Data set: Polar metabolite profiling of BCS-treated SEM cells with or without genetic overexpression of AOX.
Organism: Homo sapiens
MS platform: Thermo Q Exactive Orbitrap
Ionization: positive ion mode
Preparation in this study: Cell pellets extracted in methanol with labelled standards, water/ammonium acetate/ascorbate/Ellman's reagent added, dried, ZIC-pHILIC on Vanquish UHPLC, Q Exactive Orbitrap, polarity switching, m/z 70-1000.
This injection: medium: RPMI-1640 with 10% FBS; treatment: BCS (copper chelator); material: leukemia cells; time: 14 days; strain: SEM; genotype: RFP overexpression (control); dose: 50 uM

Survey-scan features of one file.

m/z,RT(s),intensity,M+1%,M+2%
265.102,602,6.2e4,-,-
200.164,602,6.0e4,-,-
708.504,602,5.3e4,-,-
155.129,602,5.3e4,-,-
722.503,602,5.1e4,-,-
302.097,602,4.9e4,-,-
300.200,602,4.5e4,-,-
459.068,603,5.4e5,16,-
303.081,603,2.6e5,-,-
73.065,603,7.7e4,-,-
216.984,603,6.5e4,-,-
609.115,603,6.4e4,-,-
158.117,603,5.9e4,-,-
206.066,603,5.6e4,-,-
380.166,603,5.4e4,-,-
112.039,603,5.4e4,-,-
338.340,603,5.2e4,-,-
74.023,603,5.1e4,-,-
159.113,603,5.0e4,-,-
209.153,603,5.0e4,-,-
209.076,603,4.7e4,-,-
147.091,603,4.4e4,-,-
193.053,603,3.7e4,-,-
234.108,605,1.3e5,-,-
75.100,605,1.3e5,-,-
431.071,605,1.2e5,-,-
275.134,605,9.7e4,-,-
72.044,605,8.9e4,-,-
342.041,605,8.0e4,-,-
187.096,605,4.9e4,-,-
228.122,605,3.7e4,-,-
320.107,606,5.1e5,13,-
205.081,606,2.8e5,-,-
276.118,606,1.5e5,-,-
115.123,606,1.3e5,-,-
167.068,606,1.2e5,-,-
232.081,606,1.0e5,-,-
611.096,606,1.0e5,-,-
855.056,606,1.0e5,-,-
156.029,606,7.4e4,-,-
269.210,606,6.5e4,-,-
178.071,606,5.8e4,-,-
156.102,606,5.2e4,-,-
199.096,606,4.7e4,-,-
89.079,606,4.4e4,-,-
294.081,606,4.3e4,-,-
162.055,606,4.1e4,-,-
245.112,608,5.6e5,11,-
450.017,608,4.4e5,12,-
337.086,608,3.0e5,-,-
233.026,608,2.8e5,-,-
166.078,608,1.5e5,-,-
325.041,608,1.1e5,-,-
315.058,608,1.0e5,-,-
642.028,608,8.5e4,-,-
235.056,608,7.6e4,-,-
154.097,608,6.4e4,-,-
337.030,608,6.1e4,-,-
450.004,608,5.7e4,-,-
160.096,608,5.0e4,-,-
465.990,608,4.8e4,-,-
186.149,608,4.2e4,-,-
532.438,608,4.0e4,-,-
384.293,608,3.7e4,-,-
192.050,609,5.6e5,-,-
174.039,609,2.0e5,-,-
224.076,609,1.6e5,-,-
212.043,609,1.3e5,-,-
506.012,609,1.0e5,-,-
491.031,609,9.5e4,-,-
461.357,609,8.0e4,-,-
139.050,609,5.8e4,-,-
112.050,609,5.8e4,-,-
322.123,609,5.7e4,-,-
97.028,609,5.5e4,-,-
131.034,609,5.5e4,-,-
965.092,609,5.3e4,-,-
198.149,609,5.1e4,-,-
106.086,609,4.9e4,-,-
660.039,609,4.7e4,-,-
137.096,609,4.6e4,-,-
261.242,609,4.3e4,-,-
197.153,609,3.8e4,-,-
136.061,611,5.7e5,7,-
191.066,611,5.3e5,-,-
138.055,611,2.9e5,-,-
323.107,611,1.8e5,-,-
348.068,611,1.8e5,-,-
451.117,611,1.7e5,-,-
260.052,611,1.5e5,-,-
319.075,611,1.4e5,-,-
324.091,611,8.3e4,-,-
405.007,611,8.1e4,-,-
422.034,611,7.5e4,-,-
625.110,611,7.2e4,-,-
168.065,611,7.0e4,-,-
256.029,611,5.9e4,-,-
126.055,611,5.9e4,-,-
304.065,611,5.0e4,-,-
277.200,611,4.3e4,-,-
